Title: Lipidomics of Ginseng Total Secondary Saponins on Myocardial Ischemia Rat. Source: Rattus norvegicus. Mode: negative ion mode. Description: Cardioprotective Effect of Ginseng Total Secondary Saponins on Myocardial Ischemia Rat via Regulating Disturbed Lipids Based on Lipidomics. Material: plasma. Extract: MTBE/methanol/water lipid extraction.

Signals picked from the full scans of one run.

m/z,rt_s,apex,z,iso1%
819.567,706,2.3e4,1,58
966.663,706,1.6e4,1,47
627.410,706,1.3e4,1,35
752.454,706,1.3e4,1,43
530.355,706,1.1e4,-,-
479.357,706,9.1e3,-,-
750.438,706,8.9e3,-,-
869.721,706,8.8e3,1,77
822.530,706,8.0e3,-,-
745.550,707,4.9e5,1,41
735.522,707,1.0e5,1,43
714.509,707,3.2e4,1,42
764.524,707,2.5e4,1,46
685.530,707,1.6e4,1,33
843.504,707,1.3e4,-,-
641.462,707,8.9e3,-,-
813.538,708,3.1e4,1,44
762.541,708,2.1e4,1,46
836.588,709,3.0e4,1,48
724.507,709,1.0e4,-,-
803.510,709,7.9e3,1,46
713.474,710,2.0e5,1,35
881.520,711,7.1e4,1,51
898.562,711,5.5e4,1,52
848.546,712,2.6e4,1,40
798.531,715,1.6e4,1,52
818.557,715,8.3e3,-,-
600.391,716,1.6e4,-,-
771.567,716,1.1e4,1,47
765.578,716,9.4e3,1,32
733.551,717,4.5e4,1,39
774.530,717,4.1e4,1,47
874.561,718,3.2e5,1,53
942.549,718,1.2e4,1,56
836.546,718,1.2e4,1,34
864.532,718,9.3e3,1,56
857.518,719,8.5e5,1,47
428.759,719,2.6e4,2,55
925.508,719,2.5e4,1,49
437.280,719,1.2e4,2,47
